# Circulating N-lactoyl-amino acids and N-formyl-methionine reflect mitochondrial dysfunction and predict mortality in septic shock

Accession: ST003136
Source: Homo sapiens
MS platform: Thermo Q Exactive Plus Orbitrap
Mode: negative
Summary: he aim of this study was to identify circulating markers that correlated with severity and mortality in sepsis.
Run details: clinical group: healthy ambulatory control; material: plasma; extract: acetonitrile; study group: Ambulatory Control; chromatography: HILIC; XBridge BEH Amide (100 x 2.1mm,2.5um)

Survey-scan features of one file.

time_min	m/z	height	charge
1.45	223.134	7.0e5	1
1.45	293.213	5.5e5	1
1.45	136.863	5.4e5	-
1.45	155.062	3.7e5	-
1.45	419.208	3.4e5	-
1.45	190.051	3.3e5	-
1.45	291.125	2.9e5	-
1.45	130.066	2.2e5	-
1.45	160.068	1.5e5	-
1.45	219.139	1.3e5	-
1.45	76.970	1.3e5	-
1.45	179.071	1.3e5	-
1.45	175.149	1.2e5	-
1.45	153.023	1.1e5	-
1.45	159.058	1.1e5	-
1.45	160.040	1.1e5	-
1.45	158.070	9.7e4	-
1.47	185.155	8.9e5	1
1.47	142.051	8.6e5	-
1.47	183.103	8.2e5	-
1.47	267.197	7.1e5	1
1.47	157.872	6.0e5	-
1.47	892.608	4.7e5	1
1.47	329.176	3.1e5	-
1.47	181.992	2.4e5	-
1.47	890.592	2.3e5	1
1.47	850.599	1.5e5	-
1.47	257.213	1.2e5	-
1.47	345.244	1.0e5	-
1.47	176.072	9.6e4	-
1.47	255.197	9.4e4	-
1.47	291.197	9.3e4	-
1.47	319.228	9.2e4	-
1.47	283.228	8.4e4	-
1.49	868.607	8.5e5	1
1.49	243.197	7.9e5	1
1.49	205.123	4.7e5	-
1.49	159.118	3.1e5	-
1.49	149.134	3.0e5	-
1.49	309.171	2.9e5	-
1.49	847.560	2.4e5	-
1.49	852.614	2.3e5	1
1.49	331.192	2.3e5	-
1.49	577.484	1.9e5	-
1.49	574.456	1.8e5	-
1.49	265.181	1.6e5	-
1.49	851.597	1.5e5	-
1.49	826.596	1.4e5	-
1.49	229.123	1.3e5	-
1.49	404.208	1.2e5	-
1.49	287.223	1.2e5	-
1.49	849.577	1.2e5	-
1.49	242.140	9.9e4	-
1.49	245.093	9.0e4	-
1.49	571.437	8.8e4	-
1.49	269.140	7.2e4	-
1.49	547.437	6.5e4	-
1.51	236.106	7.9e5	1
1.51	772.529	7.1e5	1
1.51	93.035	6.6e5	-
1.51	209.118	5.9e5	1
1.51	162.020	3.4e5	-
1.51	823.561	3.2e5	-
1.51	222.992	2.2e5	-
1.51	152.986	2.1e5	-
1.51	220.147	2.0e5	-
1.51	589.448	1.2e5	1
1.51	225.113	1.1e5	-
1.51	373.275	1.1e5	-
1.51	93.401	1.1e5	-
1.51	517.390	1.1e5	-
1.51	821.545	1.1e5	-
1.51	227.165	1.0e5	-
1.51	90.733	1.0e5	-
1.51	163.113	9.7e4	-
1.51	196.025	9.4e4	-
1.51	195.033	8.4e4	-
1.53	774.544	7.1e5	1
1.53	591.464	6.4e5	1
1.53	720.498	5.2e5	-
1.53	764.522	4.9e5	1
1.53	173.072	3.4e5	-
1.53	790.538	3.1e5	1
1.53	191.108	3.1e5	-
1.53	445.333	2.2e5	1
1.53	825.580	2.0e5	-
1.53	247.155	1.5e5	-
1.53	567.463	1.3e5	-
1.53	146.926	1.3e5	-
1.53	207.103	1.2e5	-
1.53	139.007	1.1e5	-
1.53	519.406	1.1e5	-
1.53	736.529	1.0e5	-
1.53	760.529	8.7e4	-
1.53	140.035	8.1e4	-
1.53	148.924	7.8e4	-
1.53	443.317	7.0e4	-
1.53	197.049	6.9e4	-
1.53	447.349	6.8e4	-
1.53	302.197	6.2e4	-
1.53	493.391	5.4e4	-
1.53	607.459	3.8e4	-
1.55	738.509	6.8e5	1
1.55	766.540	5.8e5	1
1.55	724.528	5.4e5	1
1.55	429.301	5.1e5	-
1.55	147.118	3.2e5	-
1.55	814.561	3.1e5	1
1.55	284.223	2.9e5	-
1.55	726.545	2.5e5	-
1.55	827.595	1.8e5	1
1.55	135.056	1.8e5	-
1.55	830.591	1.2e5	1
1.55	375.291	1.1e5	-
1.55	802.561	1.0e5	-
1.55	181.123	9.7e4	-
1.55	90.845	9.6e4	-
1.55	425.255	9.1e4	-
1.55	565.448	8.4e4	-
1.55	335.223	3.9e4	-
1.57	180.103	8.3e5	1
1.57	799.561	7.1e5	1
1.57	85.005	4.6e5	-
1.57	742.541	3.9e5	1
1.57	714.509	3.7e5	1
1.57	698.514	3.3e5	-
1.57	740.524	3.2e5	-
1.57	479.211	2.5e5	-
1.57	195.103	2.1e5	-
1.57	279.614	2.0e5	-
1.57	201.113	1.9e5	-
1.57	539.432	1.2e5	-
1.57	225.125	1.2e5	-
1.57	788.547	7.4e4	-
1.57	141.129	7.0e4	-
1.57	435.312	6.5e4	-
1.57	489.323	5.2e4	-
1.59	154.976	7.1e5	-
1.59	227.997	6.9e5	-
1.59	121.102	6.9e5	-
1.59	203.997	6.5e5	-
1.59	96.960	4.5e5	-
1.59	155.108	4.1e5	-
1.59	217.145	2.6e5	-
1.59	148.973	2.1e5	-
1.59	249.113	2.0e5	-
1.59	313.239	2.0e5	-
1.59	192.485	1.6e5	-
1.59	194.046	1.6e5	-
1.59	315.254	1.4e5	-
1.59	220.976	1.4e5	-
1.59	790.563	1.1e5	-
1.59	211.025	1.1e5	-
1.59	128.035	1.1e5	-
1.59	120.046	8.8e4	-
1.59	313.120	8.5e4	-
1.59	609.474	8.5e4	-
1.59	229.181	8.3e4	-
1.59	792.575	5.3e4	-
1.59	169.087	5.1e4	-
1.59	217.062	5.0e4	-
1.61	211.134	8.5e5	1
1.61	163.077	7.0e5	1
1.61	101.025	6.7e5	-
1.61	509.289	6.5e5	-
1.61	253.145	6.4e5	-
1.61	189.096	6.4e5	-
1.61	181.087	6.3e5	-
1.61	759.566	6.0e5	1
1.61	163.040	5.5e5	-
1.61	221.082	5.2e5	-
1.61	199.098	4.2e5	-
1.61	507.273	3.5e5	-
1.61	537.416	3.3e5	-
1.61	857.519	3.2e5	-
1.61	861.550	3.1e5	1
1.61	311.223	2.9e5	-
1.61	733.551	2.9e5	1
1.61	173.118	2.9e5	-
1.61	125.900	2.6e5	-
1.61	199.134	2.5e5	-
1.61	327.218	2.3e5	-
1.61	248.096	2.2e5	-
1.61	281.124	2.1e5	-
1.61	224.971	1.9e5	-
1.61	208.976	1.8e5	-
1.61	82.954	1.7e5	-
1.61	251.129	1.4e5	-
1.61	431.317	1.3e5	-
1.61	111.082	9.1e4	-
1.61	267.091	8.5e4	-
1.61	127.052	7.5e4	-
1.61	134.061	5.6e4	-
1.61	153.092	5.0e4	-
1.61	205.087	4.7e4	-
1.61	255.114	4.5e4	-
1.61	341.270	4.4e4	-
1.61	298.120	3.8e4	-
1.63	134.895	7.3e5	-
1.63	761.582	6.1e5	1
1.63	85.030	2.5e5	-
1.63	136.891	2.3e5	-
1.63	389.270	2.0e5	-
1.63	277.145	9.2e4	-
1.63	158.871	7.4e4	-
1.63	111.009	4.5e4	-
1.63	123.045	3.5e4	-
1.65	263.129	8.0e5	1
1.65	211.059	3.5e5	1
1.65	127.015	1.6e5	-
1.65	207.066	1.5e5	-
1.65	886.618	6.5e4	-
1.65	227.033	5.9e4	-
1.65	385.239	4.7e4	-
1.67	83.025	6.8e5	-
1.67	247.082	4.1e5	1
1.67	222.114	3.0e5	-
1.67	819.552	1.1e5	1
1.67	439.374	9.7e4	-
1.67	281.101	8.6e4	-
1.67	161.024	8.0e4	-
1.67	217.988	7.1e4	-
1.67	160.025	6.4e4	-
1.67	163.025	5.1e4	-
1.67	223.798	4.6e4	-
1.67	847.584	3.6e4	-
1.69	129.051	6.2e5	-
1.69	129.092	4.6e5	-
1.69	538.352	2.9e5	-
1.69	209.082	2.6e5	-
1.69	113.036	2.1e5	-
1.69	243.899	1.3e5	-
1.69	129.065	1.2e5	-
1.69	608.393	9.6e4	-
1.69	214.033	8.7e4	-
1.69	129.045	8.5e4	-
1.69	110.976	5.8e4	-
1.69	221.801	4.6e4	-
1.69	159.887	3.6e4	-
1.71	626.346	6.5e5	1
1.71	604.362	5.0e5	1
1.71	585.353	5.0e5	1
1.71	584.358	2.4e5	-
1.71	508.340	2.3e5	-
1.71	652.420	2.2e5	1
1.71	161.914	2.0e5	-
1.71	397.223	1.7e5	-
1.71	129.048	1.2e5	-
1.71	609.331	1.0e5	-
1.71	297.124	6.4e4	-
1.71	253.135	5.0e4	-
1.73	568.362	5.7e5	1
1.73	254.623	5.3e5	2
1.73	600.331	3.6e5	1
1.73	583.338	3.0e5	1
1.73	506.325	1.6e5	-
1.73	650.404	1.5e5	1
1.73	566.347	1.4e5	1
1.73	436.284	1.2e5	-
1.73	551.348	8.1e4	-
1.73	128.072	8.0e4	-
1.73	211.170	6.2e4	-
1.73	178.044	5.9e4	-
1.73	295.808	4.6e4	-
1.73	247.003	4.4e4	-
1.73	435.251	4.3e4	-
1.73	129.043	3.8e4	-
1.75	581.321	5.9e5	1
1.75	648.389	2.9e5	1
1.75	504.308	2.6e5	1
1.75	129.040	1.4e5	-
1.75	475.328	1.3e5	-
1.75	564.331	1.0e5	-
1.75	526.293	9.2e4	-
1.75	129.071	9.0e4	-
1.75	566.385	8.4e4	-
1.75	449.255	8.0e4	-
1.75	129.074	7.2e4	-
1.75	78.959	5.8e4	-
1.75	636.350	5.6e4	-
1.75	150.921	5.0e4	-
1.75	138.589	4.8e4	-
1.75	433.236	4.5e4	-
1.75	870.678	4.2e4	-
1.77	624.388	5.8e5	1
1.77	576.331	1.5e5	1
1.77	409.236	1.1e5	-
1.77	197.155	8.2e4	-
1.77	502.295	7.4e4	-
1.77	256.628	5.7e4	-
1.77	203.020	3.9e4	-
1.77	122.000	3.1e4	-
1.77	143.991	3.1e4	-
1.79	478.295	8.7e5	1
1.79	129.052	6.9e5	-
1.79	552.331	6.1e5	1
1.79	540.331	4.0e5	1
1.79	191.056	1.9e5	-
1.79	129.104	1.6e5	-
1.79	540.366	1.1e5	1
1.79	535.315	8.8e4	-
1.79	225.008	5.7e4	-
1.81	83.025	6.7e5	-
1.81	263.023	1.2e5	-
1.81	261.098	6.5e4	-
1.81	869.675	6.0e4	-
1.81	554.311	5.2e4	-
1.81	523.315	4.5e4	-
1.81	166.015	4.4e4	-
1.81	130.095	4.3e4	-
1.81	105.955	3.1e4	-
1.83	179.057	6.1e5	1
1.83	498.290	3.9e5	-
1.83	153.019	1.8e5	-
1.83	885.550	1.7e5	1
1.83	498.263	1.6e5	1
1.83	216.078	1.1e5	-
1.83	200.093	9.9e4	-
1.83	169.018	6.2e4	-
1.83	246.098	4.2e4	-
1.83	139.076	4.1e4	-
1.83	425.124	3.6e4	-
1.83	731.534	3.2e4	-
1.83	466.294	3.2e4	-
1.83	747.567	3.2e4	-
1.83	871.690	3.2e4	-
1.83	789.611	3.1e4	-
1.85	114.020	8.9e5	1
1.85	134.895	8.2e5	-
1.85	452.279	6.8e5	1
1.85	394.056	5.4e5	1
1.85	117.030	4.9e5	-
1.85	526.315	4.2e5	1
1.85	136.892	2.9e5	-
1.85	222.114	1.9e5	-
1.85	171.103	1.3e5	-
1.85	243.992	8.1e4	-
1.85	432.312	6.9e4	-
1.85	152.012	5.6e4	-
1.85	461.124	5.3e4	-
1.85	132.900	4.6e4	-
1.85	843.659	4.2e4	-
1.85	169.048	4.1e4	-
1.85	223.065	3.1e4	-
1.85	210.085	3.0e4	-
1.87	164.035	2.4e5	-
1.87	331.061	2.0e5	1
1.87	113.097	1.3e5	-
1.87	135.895	8.4e4	-
1.87	136.863	7.6e4	-
1.87	154.051	7.5e4	-
1.87	157.051	7.2e4	-
1.87	197.118	6.8e4	-
1.87	203.129	6.6e4	-
1.87	474.263	6.1e4	-
1.87	203.093	4.3e4	-
1.87	101.981	3.8e4	-
1.87	171.832	3.3e4	-
1.87	162.056	3.1e4	-
1.87	398.124	3.0e4	-
1.87	99.045	3.0e4	-
1.89	115.076	8.4e5	-
1.89	133.992	1.2e5	-
1.89	249.113	1.0e5	-
1.89	169.834	8.7e4	-
1.89	213.044	8.0e4	-
1.89	167.837	7.8e4	-
1.89	220.976	7.7e4	-
1.89	172.088	7.1e4	-
1.89	211.084	6.4e4	-
1.89	133.051	6.2e4	-
1.89	162.020	6.1e4	-
1.89	439.374	4.4e4	-
1.89	307.970	3.4e4	-
1.91	130.066	3.4e5	-
1.91	268.997	1.3e5	-
1.91	367.037	1.2e5	-
1.91	183.066	8.1e4	-
1.91	450.262	3.2e4	-
1.93	168.981	9.2e4	-
1.93	213.017	6.5e4	-
1.93	175.025	5.9e4	-
1.93	369.034	5.4e4	-
1.93	115.054	3.7e4	-
1.93	94.995	3.7e4	-
1.93	351.218	3.4e4	-
1.93	173.046	3.2e4	-
1.95	188.072	8.9e5	1
1.95	197.043	1.6e5	-
1.95	199.018	9.0e4	-
1.95	175.985	6.2e4	-
1.95	117.929	4.8e4	-
1.95	83.037	4.6e4	-
1.95	182.032	3.1e4	-
1.97	87.045	5.6e5	-
1.97	116.929	4.1e5	-
1.97	172.958	1.2e5	-
1.97	165.019	9.8e4	-
1.97	76.970	9.0e4	-
1.97	125.900	9.0e4	-
